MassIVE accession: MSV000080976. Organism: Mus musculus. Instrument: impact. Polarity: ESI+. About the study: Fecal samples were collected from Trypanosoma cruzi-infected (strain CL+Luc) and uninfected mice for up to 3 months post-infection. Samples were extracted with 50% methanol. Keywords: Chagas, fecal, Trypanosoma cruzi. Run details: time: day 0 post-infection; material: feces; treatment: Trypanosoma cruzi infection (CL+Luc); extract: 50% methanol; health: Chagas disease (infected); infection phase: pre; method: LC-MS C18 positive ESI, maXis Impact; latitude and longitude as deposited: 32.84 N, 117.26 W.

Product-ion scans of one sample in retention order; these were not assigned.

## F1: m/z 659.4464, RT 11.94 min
strong (>30%): 656.192 656.446 659.449
medium (5-30%): 438.290 453.297 511.335 540.358 598.404 645.181 655.945 656.694 656.945
weak (<5%): 175.137 446.285

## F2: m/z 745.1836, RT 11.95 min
strong (>30%): 745.184
medium (5-30%): 409.270 438.292 447.295 467.313 496.334 525.353 679.463 737.506
weak (<5%): 380.248 389.255 505.338 554.376 563.379

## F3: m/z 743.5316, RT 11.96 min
strong (>30%): 380.250 389.254 409.270 438.292 447.296 467.312 496.335 505.337 525.354 554.375 621.424 679.463 737.505 740.503

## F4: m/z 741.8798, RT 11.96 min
strong (>30%): 380.251 389.254 409.270 438.291 447.297 467.311 496.334 505.336 525.355 554.376 563.379 621.422 679.464 737.505

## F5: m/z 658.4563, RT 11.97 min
strong (>30%): 655.942 656.193 656.441 656.691 656.946
medium (5-30%): 117.095 424.275 453.298 467.311 504.330 511.340 525.354 613.410 623.402

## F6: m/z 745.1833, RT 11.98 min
strong (>30%): 745.182
medium (5-30%): 409.271 438.290 447.295 467.313 496.333 525.353 679.462 737.505
weak (<5%): 117.096 380.248 505.337 563.378 621.421

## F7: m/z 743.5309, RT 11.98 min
strong (>30%): 380.249 389.254 409.269 438.291 447.295 467.312 496.331 505.335 525.352 554.374 563.378 621.421 679.462 737.505

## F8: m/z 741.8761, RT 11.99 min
strong (>30%): 117.096 380.249 389.254 409.271 438.290 447.298 467.311 496.334 525.354 554.375 563.379 621.419 679.463 737.504

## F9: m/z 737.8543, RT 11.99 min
strong (>30%): 117.095 175.137 380.251 389.253 409.268 438.292 447.296 467.311 496.332 505.337 525.353 563.379 621.420 679.462

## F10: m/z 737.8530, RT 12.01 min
strong (>30%): 117.095 175.136 380.249 389.254 409.269 438.289 447.294 467.313 496.332 505.336 525.352 563.374 621.417 679.460

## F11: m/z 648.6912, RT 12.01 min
strong (>30%): 645.184 648.689
medium (5-30%): 395.248 496.335 525.849 634.427 645.429 645.690 645.933 646.432 646.930
weak (<5%): 226.956 446.290 467.317

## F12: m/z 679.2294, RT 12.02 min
strong (>30%): 467.307 583.395 659.449 659.700 659.943 660.200 677.410
medium (5-30%): 117.096 175.138 409.766 431.277 438.287 525.352 621.404

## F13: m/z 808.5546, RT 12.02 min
strong (>30%): 808.555
medium (5-30%): 417.263 447.293 744.847 759.523 759.856 760.193
weak (<5%): 99.086 446.288 467.318 475.310 504.330 562.372 621.416

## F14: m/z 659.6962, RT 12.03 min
strong (>30%): 659.694
medium (5-30%): 656.697
weak (<5%): 409.268 431.278 453.295 482.318 483.309 489.326 496.329 504.328 511.343 525.354 583.392 656.189

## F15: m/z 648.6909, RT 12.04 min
strong (>30%): 648.691
medium (5-30%): 467.314 489.326 645.184 645.434 645.688 645.937 646.429 646.930
weak (<5%): 409.268 410.268 424.276 453.287 518.342

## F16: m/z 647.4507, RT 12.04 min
strong (>30%): 644.933 645.184 645.435 645.686
medium (5-30%): 117.095 175.135 409.269 431.282 447.297 467.313 496.331 533.349 554.373 554.877

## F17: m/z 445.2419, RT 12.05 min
strong (>30%): 445.242
medium (5-30%): 90.982 175.039 176.071 341.194 399.238 400.243 443.335

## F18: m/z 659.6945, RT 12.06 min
strong (>30%): 659.696
weak (<5%): 117.095 175.136 402.260 409.274 424.273 438.288 446.289 460.305 467.311 489.322 496.328 656.446 656.695

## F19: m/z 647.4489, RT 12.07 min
strong (>30%): 644.938 645.187 645.437
medium (5-30%): 373.238 446.283 460.807 467.314 489.333 496.327 504.829 518.343 525.858 540.352 645.694

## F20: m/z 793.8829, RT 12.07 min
strong (>30%): 793.880
medium (5-30%): 424.278 438.291 467.309 744.846 745.184 745.515
weak (<5%): 99.085 157.126 409.270 419.264 447.294 511.337 525.355

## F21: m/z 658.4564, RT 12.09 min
strong (>30%): 117.096 389.252 409.271 417.261 431.284 438.287 447.294 467.313 496.327 496.838 525.353 554.378 656.188 656.438

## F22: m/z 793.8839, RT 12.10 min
strong (>30%): 793.880
medium (5-30%): 453.296 482.319 540.357 744.852 745.184 745.512
weak (<5%): 117.095 175.137 424.276 438.290 467.310 477.305 511.339

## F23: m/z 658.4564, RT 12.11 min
strong (>30%): 117.095 175.137 389.254 409.780 438.291 454.285 467.309 489.324 490.314 496.332 512.329 525.357 613.409 656.189

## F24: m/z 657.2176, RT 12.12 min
strong (>30%): 380.249 409.270 431.279 438.296 454.287 467.306 482.313 483.308 496.336 496.835 504.330 525.358 554.375 570.371

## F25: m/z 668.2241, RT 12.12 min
strong (>30%): 226.956 389.244 409.270 438.290 467.310 496.333 525.350 621.413 648.441 648.695 648.942 665.957 666.210 666.457

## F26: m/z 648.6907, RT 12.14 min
strong (>30%): 648.689
medium (5-30%): 467.309 496.328 555.365 646.435
weak (<5%): 117.095 395.258 409.272 431.281 432.276 447.298 518.348 547.369 548.360

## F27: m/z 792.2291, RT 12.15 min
strong (>30%): 117.095 175.137 409.268 419.262 424.277 438.294 453.296 467.310 482.319 511.336 540.354 744.849 745.183 745.513

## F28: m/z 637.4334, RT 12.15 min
strong (>30%): 637.434
medium (5-30%): 158.967 226.953 389.253 438.289 467.314 467.813 487.329 525.357 583.400 633.923 634.179 634.427 634.680

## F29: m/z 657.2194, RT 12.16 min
strong (>30%): 99.087 367.223 373.239 380.247 396.246 409.269 438.292 467.311 489.324 496.332 518.340 525.352 577.375 595.375

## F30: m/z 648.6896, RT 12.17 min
strong (>30%): 648.691
medium (5-30%): 554.378
weak (<5%): 99.086 117.095 380.751 460.300 467.317 467.813 496.332 518.340 525.349 577.385 584.396 646.441
